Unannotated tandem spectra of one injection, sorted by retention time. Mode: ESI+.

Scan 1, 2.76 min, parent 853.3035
115.0124  25, 133.0250  9, 140.9946  18, 159.0066  8, 175.0909  7, 197.0621  57, 221.1002  20, 235.1169  11, 245.1015  7, 263.1131  28, 275.1138  7, 281.1252  11, 287.1143  14, 321.1217  13, 341.1284  7, 359.1388  10, 395.1628  100, 396.1657  22, 413.1738  66, 414.1770  14, 437.1741  7, 491.1877  8

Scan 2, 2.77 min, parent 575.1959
115.0125  100, 131.0606  22, 133.0397  25, 145.0778  72, 147.0573  30, 149.0733  21, 159.0580  44, 161.0738  33, 173.0752  74, 177.0700  21, 187.0915  30, 191.0872  46, 197.0631  24, 201.0722  28, 213.0580  89, 215.0890  39, 219.0848  32, 221.0642  37, 233.1006  39, 261.0979  43, 279.1096  34, 411.1581  38

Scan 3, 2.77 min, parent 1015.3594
115.0120  11, 133.0257  6, 140.9946  7, 197.0623  39, 221.0999  15, 235.1165  7, 263.1133  17, 281.1253  12, 287.1141  13, 305.1265  8, 321.1221  10, 359.1404  8, 377.1505  5, 395.1629  69, 396.1661  16, 413.1736  100, 414.1772  23, 437.1728  9, 443.1856  8, 491.1866  9, 509.1987  5, 527.2087  6

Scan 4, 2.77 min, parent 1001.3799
197.0625  39, 211.0412  9, 221.1007  21, 247.0655  9, 263.1135  26, 281.1251  22, 287.1142  17, 305.1262  12, 321.1230  16, 359.1391  9, 395.1624  17, 413.1732  27, 425.1745  82, 426.1777  20, 443.1855  100, 444.1893  25, 467.1869  10, 521.1973  11, 557.2212  13, 575.2322  14, 629.2056  47, 630.2070  13

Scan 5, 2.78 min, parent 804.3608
197.0614  3, 254.0527  3, 255.0632  3, 263.1147  2, 281.1294  2, 327.0379  3, 373.0476  2, 395.1666  2, 429.1116  2, 512.2105  3, 514.2065  24, 515.2096  8, 525.1735  3, 540.2026  7, 541.2079  2, 542.2013  100, 543.2044  34, 544.2068  6, 560.2125  9, 561.2184  3, 802.3661  3, 804.3600  44

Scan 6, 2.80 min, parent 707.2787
115.0130  12, 145.0258  9, 175.0899  22, 179.0500  12, 181.0658  10, 197.0617  100, 198.0654  10, 203.0877  14, 217.1048  15, 219.0839  12, 221.1003  33, 235.1176  26, 245.1013  13, 263.1136  54, 264.1160  11, 281.1244  14, 287.1140  13, 321.1223  26, 395.1626  11, 425.1742  87, 426.1762  23, 443.1847  21

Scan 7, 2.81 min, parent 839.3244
115.0123  19, 197.0612  68, 198.0646  9, 203.0866  10, 221.1004  29, 235.1163  12, 263.1130  38, 275.1122  13, 281.1239  21, 287.1148  24, 305.1267  18, 321.1220  13, 359.1398  9, 395.1626  100, 396.1667  23, 413.1721  65, 414.1768  12, 425.1748  35, 443.1857  16, 453.1694  10, 514.1606  12, 545.2203  20

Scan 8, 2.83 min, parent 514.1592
197.0619  17, 231.0007  7, 233.0325  23, 242.0393  24, 261.0143  8, 279.0251  16, 299.0586  11, 301.0830  7, 308.0655  8, 321.0379  20, 333.0394  11, 351.0520  13, 358.1016  8, 367.1072  23, 413.1746  7, 424.1243  9, 433.1295  21, 439.1296  25, 448.1364  12, 505.1534  35, 505.6550  20, 514.1586  100

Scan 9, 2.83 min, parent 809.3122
96.9993  13, 115.0124  38, 175.0916  12, 197.0617  83, 198.0660  11, 211.0417  15, 217.1044  9, 219.0846  12, 221.1005  29, 235.1158  16, 245.1030  11, 263.1129  34, 275.1124  13, 287.1148  21, 321.1241  12, 359.1417  11, 395.1631  100, 396.1654  27, 413.1725  72, 414.1770  14, 437.1726  10, 527.2059  9

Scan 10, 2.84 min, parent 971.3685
115.0122  14, 197.0620  39, 211.0426  8, 221.1003  17, 229.0540  9, 247.0661  8, 263.1136  19, 265.0777  7, 275.1137  7, 281.1250  11, 287.1151  17, 305.1267  10, 321.1224  8, 359.1407  9, 395.1628  75, 396.1666  18, 413.1739  100, 414.1770  22, 437.1752  12, 491.1873  13, 527.2089  12, 545.2212  16

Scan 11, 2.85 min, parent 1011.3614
197.0623  2, 221.0984  2, 263.1141  2, 281.1259  2, 287.1161  2, 305.1269  1, 395.1625  8, 396.1653  5, 397.1697  1, 413.1731  13, 414.1764  8, 415.1792  3, 491.1868  1, 514.1591  4, 514.6605  2, 527.2111  2, 545.2194  2, 546.2246  2, 1008.3555  2, 1008.8550  2, 1009.3542  1, 1011.3606  100

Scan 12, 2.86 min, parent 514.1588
176.0127  15, 185.0199  16, 197.0614  16, 233.0336  50, 235.0541  16, 242.0388  52, 279.0244  23, 308.0633  33, 321.0370  30, 351.0506  25, 358.1008  16, 367.1061  28, 424.1254  14, 433.1336  24, 439.1295  50, 448.1345  28, 468.2835  67, 469.2880  16, 505.1534  100, 505.6560  47, 506.1565  21, 514.1592  99

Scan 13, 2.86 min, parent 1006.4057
115.0117  7, 197.0625  14, 221.0995  8, 229.0553  6, 247.0653  6, 263.1128  9, 265.0783  7, 281.1252  11, 287.1146  8, 305.1273  6, 395.1617  48, 396.1659  12, 413.1736  100, 414.1774  23, 415.1775  5, 437.1764  11, 491.1889  11, 509.1991  8, 527.2089  13, 545.2205  24, 677.2655  11, 717.2612  7

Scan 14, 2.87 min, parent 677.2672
115.0126  47, 133.0259  9, 157.0790  10, 159.0583  8, 175.0907  14, 189.1077  8, 197.0619  93, 198.0652  12, 203.0878  11, 217.1048  11, 221.0998  28, 227.0747  11, 235.1166  26, 245.1021  15, 263.1140  42, 264.1174  9, 287.1143  9, 321.1214  18, 395.1622  100, 396.1656  26, 413.1740  28, 414.1763  8

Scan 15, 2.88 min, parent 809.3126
115.0125  34, 133.0252  10, 175.0918  10, 197.0616  80, 198.0652  10, 203.0881  9, 211.0423  13, 219.0847  9, 221.1002  26, 229.0537  12, 235.1173  15, 245.1014  10, 263.1135  39, 281.1241  11, 287.1139  17, 305.1261  10, 321.1223  15, 395.1625  100, 396.1654  25, 413.1731  67, 414.1766  14, 437.1741  10

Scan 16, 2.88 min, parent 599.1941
115.0120  2, 175.0915  2, 181.0659  2, 197.0622  3, 263.1136  3, 287.1141  2, 303.1087  2, 395.1619  7, 396.1637  3, 397.1673  3, 417.1451  7, 418.1485  2, 423.1412  2, 435.1567  31, 436.1611  8, 451.1197  2, 453.1681  19, 454.1722  3, 469.1342  1, 495.1808  4, 581.1805  5, 599.1938  100

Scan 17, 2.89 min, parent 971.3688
115.0134  7, 197.0620  47, 198.0644  5, 221.0992  9, 235.1159  7, 245.1046  5, 263.1140  21, 281.1255  7, 287.1141  7, 321.1243  7, 395.1633  76, 396.1664  22, 397.1694  5, 413.1732  100, 414.1775  21, 491.1875  5, 527.2115  6, 545.2182  6, 559.2004  12, 560.2045  5, 599.1941  38, 600.1964  11

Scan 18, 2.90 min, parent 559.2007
95.0203  16, 115.0127  73, 157.0786  17, 159.0946  15, 161.1099  15, 171.0959  20, 175.0905  29, 189.1076  17, 195.0466  20, 197.0616  100, 199.0931  17, 203.0883  15, 213.0588  18, 217.1046  23, 221.1011  19, 227.0755  16, 235.1167  43, 245.1021  29, 263.1141  47, 321.1228  20, 395.1619  68, 396.1678  16

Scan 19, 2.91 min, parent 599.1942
115.0121  6, 175.0903  6, 181.0667  5, 185.0783  5, 186.0849  6, 187.0898  4, 197.0615  14, 235.1178  4, 245.1060  4, 263.1142  12, 303.1093  4, 325.1502  4, 395.1653  23, 396.1645  6, 417.1469  9, 435.1558  48, 436.1627  9, 453.1662  90, 454.1703  15, 495.1838  11, 581.1807  7, 599.1940  100

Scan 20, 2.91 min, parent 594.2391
115.0124  29, 120.0541  9, 171.0930  9, 175.0915  11, 181.0666  8, 185.0772  16, 189.1077  11, 197.0625  41, 199.0906  10, 213.1066  9, 217.1048  9, 221.1013  9, 227.0780  13, 235.1162  18, 245.1030  10, 263.1132  24, 264.1163  9, 321.1250  16, 367.1997  10, 395.1626  100, 396.1646  17, 435.1567  14

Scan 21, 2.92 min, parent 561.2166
111.0169  15, 115.0123  39, 119.0578  13, 145.0777  22, 159.0589  22, 159.0952  14, 161.0368  15, 173.0757  26, 175.0919  17, 185.0777  25, 187.0904  13, 195.0464  27, 197.0620  34, 213.0579  100, 215.0901  23, 233.1002  21, 235.1153  18, 261.0963  24, 263.1134  22, 279.1104  20, 395.1610  27, 411.1569  24

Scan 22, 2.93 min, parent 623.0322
269.9244  4, 289.9290  4, 331.9432  9, 351.9500  5, 393.9624  16, 413.9715  11, 415.9654  11, 455.9812  15, 475.9884  14, 477.9853  35, 478.9825  4, 540.0032  81, 541.0074  10, 558.0149  27, 623.0314  100

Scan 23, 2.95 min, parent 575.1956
115.0122  16, 123.0543  7, 133.0396  7, 145.0783  10, 151.0516  11, 159.0590  15, 159.0938  8, 167.0487  7, 173.0755  15, 187.0553  7, 187.0924  10, 189.0714  7, 191.0875  7, 195.0454  15, 197.0652  8, 213.0578  100, 214.0611  14, 215.0887  14, 233.1011  13, 261.0977  15, 279.1082  17, 411.1573  21

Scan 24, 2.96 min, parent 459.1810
86.0661  11, 105.0433  7, 119.0595  7, 127.0102  8, 145.0775  100, 146.0822  8, 149.0372  12, 155.0630  7, 161.0752  8, 163.0889  8, 173.0747  54, 174.0771  8, 183.0600  10, 185.0762  13, 191.0874  40, 197.0608  10, 201.0732  10, 201.1059  11, 219.0833  7, 229.1007  10, 279.1074  7, 311.0413  7

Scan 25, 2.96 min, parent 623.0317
213.0585  18, 289.9311  5, 331.9424  10, 351.9516  6, 353.9469  4, 393.9629  18, 395.9578  4, 411.1573  11, 413.9708  12, 415.9647  11, 455.9818  13, 457.9782  5, 475.9904  18, 477.9861  33, 540.0039  87, 541.0059  9, 558.0153  29, 575.1942  4, 623.0317  100

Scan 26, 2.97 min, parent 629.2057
70.0320  5, 86.0671  6, 129.0772  6, 185.0791  10, 187.0004  5, 213.0581  4, 213.1079  6, 214.9979  5, 271.1519  4, 284.1856  4, 301.0942  5, 311.0441  6, 325.1507  5, 413.1663  4, 427.1273  5, 433.1411  33, 451.1537  17, 597.1787  97, 598.1823  32, 599.1846  9, 627.3270  5, 629.2058  100

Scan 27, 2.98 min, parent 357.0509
86.0655  9, 133.0028  5, 147.9895  2, 149.0004  6, 160.9995  2, 181.0441  6, 185.0783  2, 188.9984  4, 199.0568  6, 199.1638  3, 209.0437  2, 225.0388  3, 237.0391  4, 255.0501  100, 256.0527  14, 265.0357  5, 283.0465  46, 284.0504  5, 299.0934  2, 311.0428  38, 312.0445  4, 327.0869  2

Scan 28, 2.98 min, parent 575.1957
115.0125  18, 129.0786  14, 131.0249  23, 145.0780  21, 147.0579  14, 151.0532  15, 159.0556  19, 161.0756  12, 173.0725  15, 175.0885  14, 184.0670  13, 185.0781  19, 189.0717  17, 195.0456  25, 197.0650  29, 201.0700  14, 213.0575  100, 214.0638  17, 215.0900  14, 235.1187  14, 349.1886  13, 411.1544  13

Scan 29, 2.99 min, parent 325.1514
93.0378  2, 105.0463  2, 111.0546  2, 125.0725  1, 126.0002  3, 127.0106  2, 131.0254  2, 133.0430  1, 137.0735  2, 145.0793  3, 170.0524  1, 173.1102  2, 185.0786  5, 211.0872  2, 236.1009  2, 236.1367  2, 271.0372  3, 281.1580  14, 282.1619  4, 306.1199  2, 323.1430  2, 325.1516  100

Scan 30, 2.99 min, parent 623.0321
269.9230  4, 289.9327  4, 331.9430  9, 351.9502  6, 353.9497  4, 393.9629  18, 395.9573  4, 413.9693  11, 415.9632  9, 455.9806  13, 457.9767  5, 475.9893  15, 477.9854  30, 540.0034  77, 541.0054  8, 558.0155  27, 623.0319  100

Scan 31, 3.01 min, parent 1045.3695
96.9980  5, 133.0244  5, 140.9952  6, 197.0609  35, 221.0999  25, 235.1167  8, 263.1144  27, 264.1166  6, 281.1252  16, 287.1160  12, 305.1276  9, 321.1214  16, 341.1267  7, 359.1415  9, 417.1473  6, 425.1740  68, 426.1773  18, 443.1850  100, 444.1898  25, 467.1882  9, 485.1989  6, 521.1995  10

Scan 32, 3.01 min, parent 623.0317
290.9149  4, 331.9419  9, 351.9501  6, 393.9626  14, 413.9686  10, 415.9677  11, 455.9837  16, 457.9758  5, 475.9902  16, 477.9839  29, 540.0035  78, 541.0060  7, 558.0165  25, 623.0312  100

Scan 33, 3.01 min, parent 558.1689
86.0639  13, 127.0103  19, 175.0922  11, 183.1281  20, 185.0770  32, 186.0871  14, 197.0572  13, 199.1691  11, 211.1268  13, 213.1051  12, 230.0808  22, 263.1051  20, 299.1011  14, 321.1234  24, 335.0948  11, 373.1090  12, 395.1605  15, 425.1798  12, 439.1187  11, 461.1233  15, 514.3245  100, 515.3348  33

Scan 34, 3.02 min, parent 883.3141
86.0677  2, 140.9954  3, 145.0295  2, 157.0766  3, 197.0612  6, 235.1154  2, 259.1840  3, 263.1145  10, 287.1120  3, 296.1837  3, 321.1163  5, 395.1585  3, 413.1759  4, 414.1837  3, 425.1759  10, 426.1753  5, 443.1834  10, 453.1681  100, 454.1696  26, 455.1735  5, 471.1822  4, 644.0117  3

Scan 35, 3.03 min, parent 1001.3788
115.0126  11, 163.0387  11, 197.0621  59, 221.1001  22, 229.0541  13, 247.0652  11, 263.1134  27, 281.1255  23, 287.1155  21, 305.1257  17, 321.1227  16, 359.1388  14, 395.1630  46, 396.1667  11, 413.1736  100, 414.1768  24, 425.1747  65, 426.1782  15, 443.1856  80, 444.1894  18, 491.1872  11, 575.2308  13

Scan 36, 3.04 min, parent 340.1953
69.0382  1, 99.9928  1, 124.9914  1, 125.9992  16, 127.0070  46, 128.0092  2, 129.0036  2, 143.0034  3, 157.0442  2, 170.0542  2, 185.0780  100, 186.0823  12, 187.0751  4, 237.1257  14, 238.1293  1, 296.2035  15, 297.2060  2

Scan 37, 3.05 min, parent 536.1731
133.0250  12, 197.0617  20, 233.0332  23, 242.0406  23, 261.0139  21, 263.1166  14, 279.0245  25, 291.0234  12, 299.0587  35, 321.0382  33, 321.1229  13, 333.0410  12, 351.0489  20, 373.1079  13, 439.1302  13, 454.1367  34, 455.1452  15, 470.1476  17, 520.1599  67, 520.6602  35, 521.1594  14, 536.1716  100

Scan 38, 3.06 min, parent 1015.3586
115.0125  12, 133.0247  7, 140.9940  7, 197.0617  34, 221.0993  14, 263.1132  17, 281.1248  11, 287.1147  14, 305.1262  9, 321.1233  9, 359.1386  10, 377.1506  6, 395.1624  68, 396.1657  16, 413.1736  100, 414.1770  23, 437.1738  9, 491.1874  12, 492.1915  5, 509.1991  8, 527.2092  6, 545.2189  6

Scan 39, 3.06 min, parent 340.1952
99.9933  2, 124.9913  2, 125.9988  15, 127.0071  50, 128.0094  3, 129.0013  1, 133.0760  1, 143.0045  2, 157.0438  3, 170.0530  1, 185.0780  100, 186.0821  13, 187.0765  4, 212.1244  2, 237.1250  12, 296.2025  12, 297.2031  1, 324.1487  2, 338.1909  1

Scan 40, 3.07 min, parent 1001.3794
115.0119  19, 197.0627  60, 221.1000  28, 229.0546  14, 263.1152  27, 281.1265  24, 287.1152  22, 305.1271  18, 321.1216  15, 359.1405  14, 395.1644  52, 396.1642  17, 413.1737  100, 414.1733  24, 425.1743  66, 426.1765  20, 443.1853  91, 444.1828  12, 453.1637  9, 521.2006  15, 545.2170  11, 557.2241  16

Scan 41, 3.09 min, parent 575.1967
115.0124  97, 145.0776  84, 147.0574  45, 159.0585  53, 161.0740  38, 173.0749  97, 175.0916  33, 177.0692  29, 179.0496  29, 189.1081  31, 191.0873  54, 197.0630  61, 213.0572  100, 215.0903  31, 219.0845  38, 221.0630  33, 233.1010  43, 261.0973  52, 263.1143  43, 279.1096  31, 411.1563  41, 425.1730  33

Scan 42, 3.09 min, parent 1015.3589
96.9998  7, 115.0122  8, 133.0255  10, 197.0621  38, 221.1019  17, 263.1137  24, 281.1233  11, 287.1144  16, 305.1248  8, 321.1246  10, 341.1325  7, 359.1391  14, 395.1623  81, 396.1634  17, 413.1743  100, 414.1800  23, 437.1709  11, 491.1865  11, 527.2054  8, 545.2231  6, 629.2048  6, 761.2891  8

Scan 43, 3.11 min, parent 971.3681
115.0124  15, 197.0618  36, 211.0421  9, 221.0995  16, 229.0542  10, 247.0657  9, 263.1138  19, 265.0782  7, 281.1252  11, 287.1145  17, 305.1272  12, 321.1227  8, 359.1397  11, 395.1625  74, 396.1652  17, 413.1734  100, 414.1770  23, 437.1744  12, 491.1873  14, 509.1981  7, 527.2087  14, 545.2206  16

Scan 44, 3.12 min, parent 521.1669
185.0189  13, 197.0622  26, 233.0326  36, 242.0390  33, 261.0150  16, 263.1152  12, 279.0262  20, 291.0280  12, 299.0580  12, 321.0378  28, 333.0384  16, 351.0515  22, 358.1010  17, 373.1030  10, 413.1744  16, 439.1286  42, 440.1378  17, 455.1432  15, 505.1541  62, 505.6547  33, 506.1563  11, 521.1660  100

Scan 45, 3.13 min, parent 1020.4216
115.0120  5, 197.0614  12, 221.1001  7, 229.0546  6, 263.1134  6, 265.0776  5, 281.1238  9, 287.1151  10, 305.1257  5, 359.1400  5, 395.1620  45, 396.1665  10, 413.1736  100, 414.1769  24, 437.1741  10, 491.1909  8, 509.1970  10, 521.1677  5, 527.2103  15, 545.2194  25, 546.2229  5, 677.2664  14

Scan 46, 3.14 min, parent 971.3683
96.9995  9, 115.0125  15, 197.0625  46, 211.0435  9, 221.0998  17, 229.0537  13, 247.0631  12, 263.1129  23, 265.0774  8, 287.1128  16, 305.1261  10, 321.1216  9, 359.1385  11, 395.1625  86, 396.1655  18, 413.1737  100, 414.1758  19, 437.1745  9, 491.1885  9, 509.1977  8, 527.2108  11, 545.2189  15

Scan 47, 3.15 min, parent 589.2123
95.0191  14, 113.0328  15, 157.0788  20, 159.0933  15, 171.0966  18, 175.0907  20, 179.0499  16, 189.1076  21, 191.0871  20, 195.0465  15, 197.0616  100, 199.0917  14, 203.0884  17, 217.1048  27, 221.0986  18, 235.1163  53, 245.1009  22, 263.1133  62, 321.1212  21, 425.1730  67, 426.1772  19, 587.2977  34

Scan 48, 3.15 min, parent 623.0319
289.9279  5, 331.9445  9, 351.9499  5, 353.9462  4, 393.9626  15, 413.9703  10, 415.9679  10, 455.9845  12, 457.9763  4, 475.9900  16, 477.9853  29, 540.0034  77, 541.0043  8, 558.0142  26, 623.0320  100

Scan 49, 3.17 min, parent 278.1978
132.0566  2, 133.0641  2, 134.0710  1, 144.0580  1, 146.0721  5, 158.0744  2, 159.0823  2, 160.0896  4, 164.0857  1, 176.0835  1, 194.0978  1, 195.1077  1, 208.1146  2, 216.1570  27, 217.1608  3, 220.1158  1, 222.1314  3, 234.1692  1, 248.1487  2, 250.1180  1, 278.1978  100

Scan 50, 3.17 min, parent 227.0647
140.0257  13, 141.0280  2, 167.0388  100, 168.0425  11, 185.0510  58, 186.0545  5, 195.0357  2, 213.0487  4, 227.0647  3

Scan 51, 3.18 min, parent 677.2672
115.0125  67, 149.0219  32, 157.0777  12, 171.0945  11, 175.0910  18, 197.0618  91, 198.0633  11, 203.0887  15, 217.1030  13, 221.1001  29, 227.0766  11, 235.1167  24, 245.1008  11, 247.1171  10, 263.1146  50, 264.1156  13, 287.1150  10, 321.1220  19, 349.1893  10, 395.1625  100, 396.1652  26, 413.1745  23

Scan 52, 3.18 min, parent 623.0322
289.9295  5, 331.9423  9, 351.9492  8, 353.9466  4, 393.9630  17, 413.9696  9, 415.9680  11, 455.9827  14, 457.9807  4, 475.9881  16, 477.9841  33, 540.0041  87, 541.0041  7, 558.0153  29, 623.0315  100

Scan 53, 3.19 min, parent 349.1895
109.0724  7, 119.0623  8, 120.0551  7, 127.0055  12, 134.9731  7, 137.0737  8, 142.0622  13, 147.0963  7, 149.0528  11, 170.0432  10, 171.0964  7, 181.0835  6, 185.0789  19, 186.0859  7, 197.0524  7, 219.0931  6, 261.0907  6, 265.1207  14, 291.1093  7, 331.1567  8, 333.1936  10, 349.1898  100

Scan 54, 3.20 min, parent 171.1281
72.0124  100, 73.0186  5, 80.9639  7, 81.0401  6, 82.0352  5, 83.0560  21, 89.0413  14, 115.0309  5, 117.0430  4, 119.0590  3, 121.9927  5, 123.0566  3, 125.0711  4, 149.9916  5, 155.0149  4, 157.0405  4, 171.1272  17

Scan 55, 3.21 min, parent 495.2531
70.0318  2, 107.0581  2, 120.0545  2, 185.0770  6, 186.0855  3, 189.1084  3, 197.0618  4, 201.0192  3, 203.0346  29, 204.0354  2, 205.0373  2, 251.1099  2, 315.1819  15, 316.1869  5, 317.1984  15, 333.1928  3, 409.2257  3, 443.1900  3, 452.2536  2, 465.1664  10, 493.2893  2, 495.2536  100

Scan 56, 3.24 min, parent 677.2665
115.0144  5, 171.0939  4, 175.0897  3, 185.0775  3, 186.0876  3, 197.0614  9, 198.0659  2, 221.0995  4, 263.1111  5, 347.0755  3, 349.1889  13, 350.1914  3, 351.2053  100, 352.2088  15, 353.2138  4, 365.0786  4, 367.0984  3, 395.1630  18, 396.1647  4, 413.1693  4, 629.1759  3, 675.3286  3

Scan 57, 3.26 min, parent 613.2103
171.0960  8, 181.0653  7, 185.0760  12, 186.0873  7, 197.1118  5, 227.0776  6, 301.1216  6, 349.1883  11, 351.2053  5, 356.1930  7, 395.1581  9, 399.2556  11, 417.1381  11, 435.1607  8, 449.1706  54, 450.1743  12, 467.1844  39, 468.1879  12, 509.1892  6, 572.3743  10, 611.3278  6, 613.2109  100

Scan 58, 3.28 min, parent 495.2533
86.0676  1, 127.0089  1, 132.0806  1, 140.0472  1, 185.0789  2, 186.0814  1, 197.0619  1, 201.0184  6, 203.0343  23, 204.0397  2, 235.1147  1, 281.1247  1, 315.1816  8, 316.1864  3, 317.1971  9, 318.2015  2, 333.1956  2, 353.1491  2, 377.1490  1, 425.2093  3, 493.2787  1, 495.2522  100

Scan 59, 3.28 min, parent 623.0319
331.9433  7, 351.9498  6, 393.9624  14, 413.9706  11, 415.9662  10, 455.9835  14, 457.9770  5, 475.9885  16, 477.9837  29, 540.0038  74, 541.0059  8, 558.0152  22, 623.0315  100

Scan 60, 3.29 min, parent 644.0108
86.0691  6, 211.1266  4, 223.0766  5, 245.0607  100, 246.0635  12, 257.0567  12, 258.0592  5, 275.0639  18, 276.0735  12, 277.0732  5, 279.0623  4, 349.1875  14, 439.1562  9, 440.1635  20, 441.1632  21, 442.1637  6, 443.1492  13, 444.1548  4, 445.1691  5, 447.1534  4, 641.3276  4, 644.0076  5

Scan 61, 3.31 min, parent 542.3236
127.0072  30, 145.0199  10, 145.0773  3, 161.9994  4, 179.0283  8, 185.0782  94, 186.0852  25, 187.0887  3, 201.1447  7, 230.0790  5, 249.1274  3, 308.0789  6, 321.1532  4, 403.2328  4, 421.2431  15, 422.2510  4, 480.3119  3, 496.3127  3, 498.3318  100, 499.3344  32, 500.3324  11, 542.3176  3

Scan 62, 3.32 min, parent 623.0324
269.9230  5, 289.9306  6, 291.9273  4, 331.9452  8, 351.9514  6, 393.9625  17, 413.9710  9, 415.9660  11, 455.9834  14, 457.9782  5, 475.9876  18, 477.9853  28, 540.0039  92, 541.0087  8, 558.0168  27, 623.0316  100

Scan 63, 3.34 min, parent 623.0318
289.9288  5, 331.9424  6, 351.9502  5, 393.9615  18, 413.9685  9, 415.9673  9, 455.9808  15, 457.9800  4, 475.9909  18, 477.9859  33, 540.0038  81, 541.0059  10, 558.0154  27, 623.0311  100

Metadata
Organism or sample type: Butyriboletus autumniregius
Acquired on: impact HD
Study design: Wild mushroom fruiting bodies collected at a regional mushroom festival were profiled by untargeted LC-MS/MS to catalogue their metabolites. Samples are many different species with no treatment groups; blanks and QC runs are included.
Sample: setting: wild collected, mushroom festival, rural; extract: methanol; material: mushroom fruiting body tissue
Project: Mount Pisgah Mushrooms 2019 Samples
